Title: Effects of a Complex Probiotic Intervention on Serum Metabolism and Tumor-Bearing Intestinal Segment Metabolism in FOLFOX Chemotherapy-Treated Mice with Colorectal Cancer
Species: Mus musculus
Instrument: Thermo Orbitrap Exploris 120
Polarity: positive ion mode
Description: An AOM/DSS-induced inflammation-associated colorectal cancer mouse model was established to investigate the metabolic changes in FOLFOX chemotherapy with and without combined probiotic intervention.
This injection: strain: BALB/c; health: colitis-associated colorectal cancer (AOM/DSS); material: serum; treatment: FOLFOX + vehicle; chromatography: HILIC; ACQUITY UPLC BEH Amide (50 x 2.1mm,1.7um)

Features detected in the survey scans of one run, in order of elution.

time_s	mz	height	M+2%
123	159.076	2.9e5	-
123	219.076	2.7e5	-
123	188.128	2.2e5	-
123	684.205	2.1e5	-
123	725.557	1.7e5	-
123	145.076	1.3e5	-
123	85.029	1.3e5	-
123	88.022	1.2e5	-
124	288.217	2.4e6	-
124	479.230	1.2e6	-
124	358.259	1.1e6	-
124	85.076	8.2e5	-
124	128.082	7.7e5	-
124	658.288	6.4e5	-
124	452.313	5.2e5	-
124	606.319	5.1e5	-
124	315.134	5.1e5	-
124	540.273	5.0e5	-
124	566.323	5.0e5	-
124	622.291	4.7e5	-
124	588.366	4.0e5	-
124	211.039	3.8e5	-
124	694.423	3.4e5	-
124	381.254	3.1e5	-
124	163.050	2.6e5	-
124	716.437	2.5e5	-
124	188.023	2.2e5	-
124	162.066	2.1e5	-
124	376.143	2.0e5	-
124	102.055	1.9e5	-
125	454.329	3.3e6	5
125	440.314	1.7e6	-
125	169.076	9.4e5	-
125	248.132	6.6e5	-
125	274.274	5.1e5	-
125	462.335	4.9e5	-
125	538.351	4.6e5	-
125	410.291	3.5e5	-
125	324.061	3.3e5	-
125	216.123	3.0e5	-
125	130.159	2.3e5	-
125	385.343	2.2e5	-
125	230.248	2.0e5	-
125	184.003	1.6e5	-
125	132.077	1.3e5	-
125	188.082	1.1e5	-
125	735.570	8.5e4	-
125	150.055	7.6e4	-
125	240.102	2.9e6	-
125	118.032	1.3e6	-
125	297.145	9.2e5	-
125	114.066	6.9e5	-
125	583.256	6.4e5	-
125	552.403	4.0e5	-
125	379.212	2.9e5	-
125	570.458	1.9e5	-
125	352.151	1.5e5	-
125	137.107	1.4e5	-
125	146.081	1.3e5	-
125	161.071	1.0e5	-
125	338.342	1.0e5	-
125	290.269	9.6e4	-
125	391.285	9.3e4	-
125	147.055	9.0e4	-
125	212.092	8.2e4	-
126	534.320	9.7e5	-
126	582.318	6.8e5	-
126	332.218	6.4e5	-
126	158.129	4.5e5	-
126	598.291	4.4e5	-
126	84.044	3.4e5	-
126	177.066	2.6e5	-
126	491.361	2.6e5	-
126	140.118	2.2e5	-
126	144.138	1.7e5	-
126	124.039	1.6e5	-
126	135.003	1.6e5	-
126	172.087	1.4e5	-
126	189.114	1.4e5	-
126	140.082	1.2e5	-
126	244.064	9.0e4	-
127	279.134	1.3e6	-
127	125.071	1.3e6	-
127	319.127	9.5e5	-
127	335.101	6.2e5	-
127	439.365	4.9e5	-
127	286.201	4.6e5	-
127	97.076	3.5e5	-
127	101.071	2.2e5	-
127	428.301	1.5e5	-
127	276.098	1.3e5	-
127	106.040	1.1e5	-
127	141.066	8.5e4	-
127	524.278	1.3e6	-
127	562.351	1.2e6	11
127	273.181	8.1e5	-
127	512.371	7.5e5	-
127	206.085	6.1e5	-
127	122.071	5.3e5	-
127	258.109	4.4e5	-
